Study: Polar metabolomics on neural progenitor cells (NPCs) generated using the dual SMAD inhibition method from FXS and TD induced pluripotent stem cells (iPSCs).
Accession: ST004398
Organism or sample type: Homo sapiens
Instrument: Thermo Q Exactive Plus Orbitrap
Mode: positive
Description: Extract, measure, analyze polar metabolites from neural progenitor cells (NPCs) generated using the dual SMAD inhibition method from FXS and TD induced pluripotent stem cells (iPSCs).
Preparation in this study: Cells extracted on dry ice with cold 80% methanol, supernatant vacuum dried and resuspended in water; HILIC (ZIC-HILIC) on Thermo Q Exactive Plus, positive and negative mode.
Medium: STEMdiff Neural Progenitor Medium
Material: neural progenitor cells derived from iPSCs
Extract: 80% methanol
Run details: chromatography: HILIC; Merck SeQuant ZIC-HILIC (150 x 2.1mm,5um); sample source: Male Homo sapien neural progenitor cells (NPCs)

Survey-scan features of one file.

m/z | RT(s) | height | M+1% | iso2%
168.032 | 480 | 1.9e5 | - | -
116.107 | 480 | 1.6e5 | - | -
88.112 | 482 | 3.6e5 | - | -
407.075 | 482 | 3.0e5 | - | -
242.175 | 482 | 2.2e5 | - | -
281.029 | 482 | 2.0e5 | - | -
339.264 | 482 | 1.9e5 | - | -
381.135 | 482 | 1.8e5 | - | -
284.196 | 482 | 1.5e5 | - | -
165.051 | 483 | 2.5e5 | - | -
291.118 | 483 | 2.2e5 | - | -
426.047 | 483 | 2.0e5 | - | -
311.164 | 483 | 1.2e5 | - | -
269.099 | 483 | 1.0e5 | - | -
217.129 | 485 | 3.3e5 | - | -
347.085 | 485 | 2.7e5 | - | -
191.040 | 486 | 5.5e5 | - | -
101.108 | 486 | 2.3e5 | - | -
112.112 | 486 | 1.6e5 | - | -
76.040 | 486 | 1.5e5 | - | -
184.181 | 486 | 1.4e5 | - | -
218.150 | 488 | 4.5e5 | - | -
278.065 | 488 | 2.8e5 | - | -
244.165 | 488 | 1.6e5 | - | -
79.042 | 489 | 2.2e5 | - | -
152.082 | 489 | 2.0e5 | - | -
92.017 | 490 | 3.6e5 | - | -
293.145 | 490 | 3.6e5 | - | -
542.068 | 490 | 3.6e5 | - | -
225.053 | 490 | 2.7e5 | - | -
99.092 | 490 | 1.4e5 | - | -
73.790 | 492 | 4.2e5 | - | -
112.039 | 492 | 4.0e5 | - | -
272.079 | 492 | 3.0e5 | - | -
82.066 | 492 | 2.3e5 | - | -
112.023 | 492 | 2.1e5 | - | -
75.031 | 492 | 1.8e5 | - | -
315.114 | 493 | 4.5e5 | - | -
85.042 | 493 | 4.4e5 | - | -
130.775 | 493 | 4.3e5 | - | -
294.060 | 493 | 3.0e5 | - | -
419.087 | 493 | 2.3e5 | - | -
95.013 | 493 | 1.7e5 | - | -
130.411 | 493 | 1.7e5 | - | -
440.129 | 493 | 1.6e5 | - | -
279.101 | 493 | 1.4e5 | - | -
156.065 | 495 | 4.6e5 | - | -
129.332 | 495 | 4.5e5 | - | -
130.773 | 495 | 4.2e5 | - | -
220.081 | 495 | 2.6e5 | - | -
316.054 | 495 | 2.5e5 | - | -
194.117 | 495 | 2.3e5 | - | -
147.511 | 495 | 2.0e5 | - | -
130.038 | 496 | 4.2e5 | - | -
151.096 | 496 | 2.4e5 | - | -
146.980 | 497 | 5.1e5 | - | -
145.097 | 497 | 2.4e5 | - | -
167.048 | 497 | 2.1e5 | - | -
124.041 | 497 | 1.8e5 | - | -
281.062 | 499 | 2.7e5 | - | -
250.086 | 499 | 1.9e5 | - | -
111.075 | 499 | 1.4e5 | - | -
110.060 | 499 | 1.1e5 | - | -
169.986 | 500 | 4.7e5 | - | -
148.003 | 500 | 4.0e5 | - | -
272.171 | 500 | 2.3e5 | - | -
221.003 | 500 | 2.3e5 | - | -
192.050 | 500 | 2.2e5 | - | -
170.096 | 500 | 2.0e5 | - | -
117.066 | 500 | 1.9e5 | - | -
238.092 | 500 | 1.7e5 | - | -
269.099 | 500 | 1.3e5 | - | -
381.079 | 500 | 1.2e5 | - | -
251.069 | 500 | 1.0e5 | - | -
116.034 | 502 | 4.0e5 | - | -
112.051 | 502 | 3.5e5 | - | -
495.101 | 502 | 3.0e5 | - | -
177.025 | 502 | 2.9e5 | - | -
250.051 | 502 | 2.6e5 | - | -
344.065 | 502 | 2.5e5 | - | -
284.196 | 502 | 2.4e5 | - | -
132.089 | 502 | 1.7e5 | - | -
415.143 | 502 | 1.6e5 | - | -
128.107 | 502 | 1.1e5 | - | -
74.024 | 502 | 9.7e4 | - | -
212.053 | 503 | 5.3e5 | - | -
235.128 | 503 | 4.4e5 | - | -
124.041 | 503 | 1.5e5 | - | -
477.069 | 503 | 1.5e5 | - | -
476.129 | 503 | 1.4e5 | - | -
260.074 | 503 | 1.3e5 | - | -
154.097 | 503 | 1.3e5 | - | -
137.071 | 503 | 8.1e4 | - | -
106.086 | 503 | 8.0e4 | - | -
175.090 | 503 | 7.0e4 | - | -
93.045 | 503 | 7.0e4 | - | -
233.077 | 504 | 2.4e5 | - | -
139.018 | 504 | 2.0e5 | - | -
349.117 | 504 | 1.4e5 | - | -
317.095 | 504 | 8.8e4 | - | -
213.160 | 504 | 7.7e4 | - | -
244.165 | 506 | 2.6e5 | - | -
276.155 | 506 | 1.8e5 | - | -
368.028 | 506 | 1.1e5 | - | -
109.101 | 506 | 1.1e5 | - | -
143.154 | 506 | 1.1e5 | - | -
263.074 | 506 | 1.0e5 | - | -
178.107 | 506 | 1.0e5 | - | -
304.299 | 506 | 7.0e4 | - | -
126.091 | 506 | 5.7e4 | - | -
263.087 | 507 | 2.0e5 | - | -
308.040 | 507 | 1.8e5 | - | -
204.134 | 507 | 1.5e5 | - | -
681.119 | 507 | 1.5e5 | - | -
639.143 | 507 | 1.3e5 | - | -
193.133 | 507 | 1.3e5 | - | -
374.036 | 507 | 1.2e5 | - | -
166.097 | 507 | 1.0e5 | - | -
179.092 | 507 | 1.0e5 | - | -
416.373 | 507 | 1.0e5 | - | -
398.232 | 507 | 8.5e4 | - | -
239.128 | 507 | 7.5e4 | - | -
334.106 | 509 | 2.3e5 | - | -
76.021 | 509 | 1.8e5 | - | -
361.172 | 509 | 1.5e5 | - | -
101.060 | 509 | 1.4e5 | - | -
408.050 | 509 | 1.4e5 | - | -
141.051 | 509 | 1.3e5 | - | -
142.086 | 509 | 1.0e5 | - | -
157.097 | 509 | 1.0e5 | - | -
167.107 | 509 | 8.8e4 | - | -
675.105 | 509 | 7.8e4 | - | -
379.237 | 510 | 3.7e5 | - | -
77.022 | 510 | 3.0e5 | - | -
291.064 | 510 | 2.3e5 | - | -
339.264 | 510 | 2.2e5 | - | -
653.122 | 510 | 1.7e5 | - | -
142.032 | 510 | 1.5e5 | - | -
245.059 | 510 | 1.4e5 | - | -
193.108 | 510 | 7.7e4 | - | -
386.068 | 512 | 5.3e5 | - | -
659.138 | 512 | 5.2e5 | - | -
162.022 | 512 | 3.7e5 | - | -
154.017 | 512 | 3.6e5 | - | -
76.022 | 512 | 3.0e5 | - | -
290.080 | 512 | 2.3e5 | - | -
100.022 | 512 | 1.8e5 | - | -
305.480 | 512 | 1.6e5 | - | -
310.735 | 512 | 1.5e5 | - | -
237.163 | 512 | 1.2e5 | - | -
259.190 | 512 | 1.0e5 | - | -
76.020 | 512 | 1.0e5 | - | -
320.217 | 512 | 8.2e4 | - | -
116.017 | 512 | 7.5e4 | - | -
252.107 | 513 | 3.3e5 | - | -
73.077 | 513 | 2.1e5 | - | -
172.133 | 513 | 1.9e5 | - | -
288.075 | 513 | 1.5e5 | - | -
384.114 | 513 | 1.4e5 | - | -
541.160 | 513 | 1.4e5 | - | -
152.049 | 513 | 1.3e5 | - | -
157.074 | 513 | 1.2e5 | - | -
301.186 | 513 | 1.1e5 | - | -
302.135 | 513 | 1.0e5 | - | -
89.108 | 514 | 5.4e5 | - | -
333.177 | 514 | 5.2e5 | - | -
227.114 | 514 | 4.4e5 | - | -
477.113 | 514 | 2.7e5 | - | -
180.062 | 514 | 2.2e5 | - | -
161.096 | 514 | 1.9e5 | - | -
190.107 | 514 | 1.8e5 | - | -
391.193 | 514 | 1.7e5 | - | -
89.079 | 514 | 1.7e5 | - | -
172.116 | 514 | 1.6e5 | - | -
240.180 | 514 | 1.5e5 | - | -
317.082 | 516 | 4.4e5 | - | -
329.148 | 516 | 2.6e5 | - | -
89.071 | 516 | 2.3e5 | - | -
568.185 | 516 | 1.2e5 | - | -
131.034 | 517 | 4.8e5 | - | -
340.028 | 517 | 4.6e5 | - | -
192.024 | 517 | 3.7e5 | - | -
470.143 | 517 | 3.7e5 | - | -
250.093 | 517 | 3.7e5 | - | -
226.038 | 517 | 2.2e5 | - | -
133.101 | 517 | 1.6e5 | - | -
388.342 | 517 | 1.6e5 | - | -
198.037 | 519 | 4.8e5 | - | -
85.029 | 519 | 4.5e5 | - | -
353.095 | 519 | 2.6e5 | - | -
298.096 | 519 | 2.0e5 | - | -
198.053 | 519 | 1.9e5 | - | -
101.035 | 519 | 1.9e5 | - | -
163.075 | 519 | 1.4e5 | - | -
263.049 | 520 | 5.4e5 | - | -
220.019 | 520 | 2.0e5 | - | -
421.111 | 521 | 3.7e5 | - | -
183.467 | 521 | 1.8e5 | - | -
118.065 | 521 | 1.1e5 | - | -
140.011 | 523 | 4.7e5 | - | -
385.105 | 523 | 3.7e5 | - | -
178.123 | 523 | 2.9e5 | - | -
91.784 | 523 | 2.5e5 | - | -
184.682 | 523 | 2.4e5 | - | -
84.047 | 523 | 2.1e5 | - | -
403.084 | 523 | 1.7e5 | - | -
148.076 | 523 | 1.6e5 | - | -
114.111 | 524 | 2.1e5 | - | -
71.073 | 524 | 1.7e5 | - | -
116.034 | 526 | 2.5e5 | - | -
480.651 | 526 | 2.3e5 | - | -
176.103 | 527 | 4.0e5 | - | -
592.161 | 527 | 3.4e5 | - | -
386.112 | 527 | 2.1e5 | - | -
166.026 | 528 | 4.4e5 | - | -
184.038 | 528 | 3.7e5 | - | -
405.094 | 528 | 3.1e5 | - | -
159.076 | 528 | 3.0e5 | - | -
87.092 | 530 | 5.0e5 | - | -
286.590 | 530 | 4.3e5 | - | -
138.066 | 530 | 1.6e5 | - | -
124.040 | 530 | 1.2e5 | - | -
297.588 | 531 | 4.0e5 | - | -
102.067 | 531 | 7.5e4 | - | -
265.079 | 533 | 3.5e5 | - | -
244.165 | 533 | 1.7e5 | - | -
284.053 | 533 | 1.5e5 | - | -
336.140 | 534 | 3.0e5 | - | -
173.021 | 534 | 2.8e5 | - | -
378.068 | 534 | 2.7e5 | - | -
228.037 | 534 | 2.5e5 | - | -
302.063 | 534 | 1.0e5 | - | -
168.138 | 534 | 6.5e4 | - | -
358.122 | 536 | 2.9e5 | - | -
611.103 | 536 | 2.3e5 | - | -
285.119 | 536 | 1.3e5 | - | -
112.112 | 536 | 9.2e4 | - | -
482.198 | 536 | 6.9e4 | - | -
271.103 | 537 | 2.3e5 | - | -
234.077 | 537 | 2.2e5 | - | -
292.102 | 537 | 1.0e5 | - | -
284.171 | 537 | 1.0e5 | - | -
380.241 | 537 | 9.1e4 | - | -
218.149 | 537 | 9.1e4 | - | -
315.272 | 537 | 7.4e4 | - | -
213.094 | 537 | 7.3e4 | - | -
310.113 | 538 | 4.8e5 | - | -
450.018 | 538 | 3.0e5 | - | -
238.092 | 538 | 1.4e5 | - | -
166.064 | 538 | 1.4e5 | - | -
330.046 | 538 | 9.6e4 | - | -
506.014 | 538 | 8.5e4 | - | -
511.096 | 540 | 2.5e5 | - | -
417.091 | 540 | 2.3e5 | - | -
471.146 | 540 | 7.1e4 | - | -
431.072 | 541 | 3.6e5 | - | -
308.064 | 541 | 2.3e5 | - | -
245.061 | 541 | 2.2e5 | - | -
250.086 | 541 | 1.8e5 | - | -
639.072 | 541 | 1.7e5 | - | -
183.994 | 541 | 1.7e5 | - | -
136.048 | 541 | 1.4e5 | - | -
455.075 | 541 | 1.3e5 | - | -
257.153 | 541 | 9.1e4 | - | -
165.091 | 541 | 5.7e4 | - | -
445.060 | 543 | 3.6e5 | - | -
239.106 | 543 | 2.0e5 | - | -
237.996 | 543 | 1.5e5 | - | -
791.155 | 543 | 1.3e5 | - | -
312.002 | 543 | 1.3e5 | - | -
508.170 | 543 | 1.2e5 | - | -
325.043 | 543 | 1.0e5 | - | -
113.060 | 543 | 7.9e4 | - | -
700.150 | 543 | 7.9e4 | - | -
128.143 | 543 | 7.0e4 | - | -
150.103 | 543 | 5.5e4 | - | -
159.100 | 543 | 4.5e4 | - | -
276.119 | 544 | 2.5e5 | - | -
275.039 | 544 | 1.7e5 | - | -
483.045 | 544 | 1.5e5 | - | -
249.999 | 544 | 1.3e5 | - | -
153.102 | 544 | 8.6e4 | - | -
195.016 | 544 | 8.5e4 | - | -
325.101 | 544 | 8.4e4 | - | -
138.103 | 544 | 7.3e4 | - | -
134.081 | 544 | 6.8e4 | - | -
231.988 | 544 | 5.9e4 | - | -
99.044 | 544 | 5.1e4 | - | -
172.072 | 545 | 5.0e5 | - | -
819.124 | 545 | 3.5e5 | 25 | -
213.040 | 545 | 2.5e5 | - | -
616.045 | 545 | 2.4e5 | - | -
149.060 | 545 | 1.9e5 | - | -
841.105 | 545 | 1.9e5 | - | -
100.022 | 545 | 1.8e5 | - | -
519.127 | 545 | 1.8e5 | - | -
428.275 | 545 | 9.2e4 | - | -
316.065 | 545 | 6.6e4 | - | -
123.081 | 545 | 6.4e4 | - | -
176.143 | 545 | 5.6e4 | - | -
144.065 | 547 | 5.5e5 | - | -
405.009 | 547 | 5.0e5 | - | -
422.036 | 547 | 4.9e5 | - | -
340.027 | 547 | 4.2e5 | - | -
168.066 | 547 | 3.2e5 | - | -
96.045 | 547 | 2.9e5 | - | -
625.115 | 547 | 1.8e5 | - | -
267.173 | 547 | 1.3e5 | - | -
184.155 | 547 | 1.1e5 | - | -
97.029 | 547 | 9.9e4 | - | -
200.201 | 547 | 7.4e4 | - | -
182.118 | 547 | 7.0e4 | - | -
139.050 | 547 | 6.4e4 | - | -
360.150 | 547 | 5.9e4 | - | -
185.154 | 547 | 4.8e4 | - | -
282.118 | 548 | 3.9e5 | 17 | -
324.059 | 548 | 3.0e5 | - | -
273.119 | 548 | 2.1e5 | - | -
653.146 | 548 | 1.6e5 | - | -
388.181 | 548 | 1.4e5 | - | -
246.116 | 548 | 1.1e5 | - | -
129.055 | 548 | 6.9e4 | - | -
304.113 | 548 | 5.8e4 | - | -
168.123 | 548 | 5.8e4 | - | -
233.059 | 548 | 5.6e4 | - | -
213.185 | 548 | 5.2e4 | - | -
186.112 | 548 | 5.1e4 | - | -
377.229 | 548 | 5.1e4 | - | -
139.018 | 550 | 2.7e5 | - | -
260.053 | 550 | 2.4e5 | - | -
615.154 | 550 | 1.3e5 | - | -
426.991 | 550 | 8.3e4 | - | -
813.134 | 550 | 7.4e4 | - | -
133.097 | 550 | 7.1e4 | - | -
93.045 | 550 | 4.3e4 | - | -
652.053 | 551 | 2.0e5 | - | -
262.103 | 551 | 2.0e5 | - | -
214.969 | 551 | 1.5e5 | - | -
304.100 | 551 | 1.2e5 | - | -
117.066 | 551 | 7.1e4 | - | -
284.196 | 553 | 2.5e5 | - | -
141.051 | 553 | 2.0e5 | - | -
191.066 | 553 | 1.8e5 | - | -
124.041 | 553 | 1.5e5 | - | -
128.954 | 553 | 1.0e5 | - | -
235.056 | 553 | 9.6e4 | - | -
303.177 | 553 | 7.3e4 | - | -
169.058 | 553 | 4.9e4 | - | -
169.122 | 553 | 4.9e4 | - | -
300.217 | 553 | 4.8e4 | - | -
250.051 | 554 | 1.2e5 | - | -
561.197 | 554 | 9.8e4 | - | -
255.008 | 554 | 9.6e4 | - | -
82.014 | 554 | 9.4e4 | - | -
122.006 | 554 | 6.6e4 | - | -
174.149 | 554 | 4.8e4 | - | -
99.067 | 554 | 4.5e4 | - | -
185.990 | 555 | 3.9e5 | - | -
365.105 | 555 | 2.1e5 | - | -
241.985 | 555 | 1.8e5 | - | -
97.992 | 555 | 1.5e5 | - | -
347.074 | 555 | 1.4e5 | - | -
346.047 | 555 | 1.3e5 | - | -
275.171 | 555 | 1.2e5 | - | -
203.223 | 555 | 1.0e5 | - | -
205.082 | 555 | 1.0e5 | - | -
749.107 | 555 | 9.5e4 | - | -
104.110 | 555 | 8.2e4 | - | -
327.009 | 557 | 3.1e5 | - | -
364.994 | 557 | 3.0e5 | - | -
89.108 | 557 | 2.2e5 | - | -
129.139 | 557 | 1.4e5 | - | -
468.028 | 557 | 1.4e5 | - | -
246.049 | 557 | 1.3e5 | - | -
353.062 | 557 | 1.2e5 | - | -
385.059 | 557 | 1.2e5 | - | -
347.167 | 557 | 1.0e5 | - | -
157.074 | 557 | 8.0e4 | - | -
284.171 | 557 | 6.5e4 | - | -
318.129 | 557 | 5.9e4 | - | -
85.040 | 557 | 4.3e4 | - | -
466.020 | 558 | 4.6e5 | - | -
446.046 | 558 | 4.6e5 | - | -
325.092 | 558 | 3.8e5 | - | -
205.035 | 558 | 2.7e5 | - | -
179.982 | 558 | 1.9e5 | - | -
204.134 | 558 | 1.9e5 | - | -
488.002 | 558 | 1.8e5 | - | -
101.108 | 558 | 1.8e5 | - | -
205.022 | 558 | 1.6e5 | - | -
446.033 | 558 | 1.5e5 | - | -
262.150 | 558 | 1.4e5 | - | -
105.104 | 558 | 8.6e4 | - | -
289.161 | 558 | 7.3e4 | - | -
182.092 | 558 | 6.4e4 | - | -
143.118 | 558 | 4.4e4 | - | -
565.083 | 560 | 5.2e5 | 10 | -
120.966 | 560 | 3.8e5 | - | -
706.102 | 560 | 2.4e5 | - | -
353.114 | 560 | 1.9e5 | - | -
